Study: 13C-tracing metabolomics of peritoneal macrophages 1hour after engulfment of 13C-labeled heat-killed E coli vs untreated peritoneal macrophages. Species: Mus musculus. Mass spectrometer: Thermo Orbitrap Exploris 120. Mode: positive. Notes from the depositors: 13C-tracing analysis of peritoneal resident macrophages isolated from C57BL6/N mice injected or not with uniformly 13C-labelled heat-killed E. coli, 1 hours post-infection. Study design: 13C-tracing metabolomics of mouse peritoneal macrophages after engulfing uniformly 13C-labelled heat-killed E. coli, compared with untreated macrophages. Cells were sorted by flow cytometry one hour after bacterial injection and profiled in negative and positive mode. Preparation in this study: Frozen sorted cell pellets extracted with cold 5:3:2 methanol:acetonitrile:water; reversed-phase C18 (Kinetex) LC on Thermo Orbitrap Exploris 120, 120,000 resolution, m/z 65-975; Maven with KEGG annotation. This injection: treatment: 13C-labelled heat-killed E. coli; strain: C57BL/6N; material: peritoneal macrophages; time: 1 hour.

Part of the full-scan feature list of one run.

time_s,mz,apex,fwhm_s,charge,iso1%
205,99.092,4.2e5,1,-,-
205,88.076,3.7e5,91,-,-
205,122.071,3.3e5,1,-,-
205,113.108,2.8e5,2,-,-
205,70.065,2.7e5,1,-,-
205,131.082,2.5e5,4,-,-
205,129.066,2.3e5,4,-,-
205,149.082,2.0e5,2,-,-
205,101.108,1.9e5,3,-,-
205,86.080,1.8e5,4,-,-
205,95.061,1.8e5,2,-,-
205,98.072,1.7e5,4,-,-
205,115.050,1.6e5,3,-,-
205,109.076,1.5e5,1,-,-
205,144.984,6.8e4,2,-,-
205,151.098,3.7e5,2,-,-
205,167.129,2.9e5,2,-,-
205,155.129,2.3e5,2,-,-
205,110.522,1.5e5,2,-,-
205,686.183,8.8e4,5,1,70
205,111.522,7.0e4,3,-,-
206,90.977,1.2e6,2,-,-
207,110.522,1.5e5,3,-,-
208,110.071,1.2e6,2,-,-
208,165.113,3.6e5,4,-,-
208,149.082,2.6e5,2,-,-
208,169.145,2.4e5,4,-,-
208,161.082,2.3e5,2,-,-
208,109.076,1.7e5,2,-,-
208,175.098,1.5e5,2,-,-
208,76.039,1.2e5,2,-,-
208,188.093,9.8e4,2,-,-
208,134.071,6.4e4,6,-,-
208,202.078,1.2e6,2,-,-
209,97.076,1.0e6,2,1,4
209,112.087,7.5e5,2,-,-
209,155.129,3.5e5,4,-,-
209,138.103,3.4e5,4,-,-
209,113.108,3.0e5,2,-,-
209,70.065,2.2e5,3,-,-
209,152.118,2.0e5,2,-,-
209,72.081,1.2e5,2,-,-
209,127.106,8.2e4,6,-,-
209,139.098,8.0e4,4,-,-
209,115.123,7.2e4,4,-,-
209,233.151,5.6e4,8,-,-
209,130.134,6.9e4,6,-,-
209,720.553,6.1e4,13,-,-
210,358.277,1.0e5,2,-,-
210,110.522,1.5e5,4,-,-
210,310.310,6.5e4,2,-,-
210,111.522,5.8e4,3,-,-
210,167.129,4.7e5,1,-,-
210,140.118,3.0e5,4,-,-
210,194.140,2.2e5,3,-,-
210,181.145,1.7e5,3,-,-
210,206.140,1.2e5,3,-,-
210,169.108,6.7e4,10,-,-
211,284.295,1.4e5,2,-,-
211,128.118,1.1e6,2,-,-
211,181.145,1.5e5,1,-,-
211,218.140,5.5e4,6,-,-
212,124.087,1.3e6,3,-,-
212,99.056,1.1e6,3,1,4
212,110.071,1.0e6,3,-,-
212,113.071,7.6e5,3,1,4
212,101.071,7.4e5,3,-,-
212,163.098,5.9e5,3,1,9
212,167.129,4.3e5,1,-,-
212,165.113,4.0e5,3,-,-
212,155.129,3.7e5,1,-,-
212,74.060,2.7e5,3,-,-
212,152.118,2.4e5,2,-,-
212,169.145,2.4e5,2,-,-
212,192.124,2.2e5,1,-,-
212,206.140,1.5e5,1,-,-
212,109.076,1.4e5,3,-,-
212,208.156,1.3e5,1,-,-
212,196.156,1.2e5,2,-,-
212,166.134,1.2e5,4,-,-
212,125.071,8.3e4,5,-,-
212,127.087,7.7e4,3,-,-
212,166.097,7.1e4,4,-,-
212,181.108,6.8e4,5,-,-
212,195.160,6.3e4,6,-,-
212,235.166,5.5e4,7,-,-
212,202.078,1.2e6,4,-,-
212,101.035,5.1e5,4,-,-
212,776.233,1.2e5,3,-,-
212,121.064,5.7e4,3,-,-
213,781.188,1.6e5,3,1,75
213,777.233,9.9e4,2,1,74
213,161.082,2.2e5,1,-,-
213,194.140,2.1e5,1,-,-
213,179.129,2.0e5,1,-,-
213,177.113,1.9e5,1,-,-
213,175.098,1.6e5,1,-,-
213,178.109,1.6e5,1,-,-
213,190.109,1.4e5,3,-,-
213,220.156,9.1e4,2,-,-
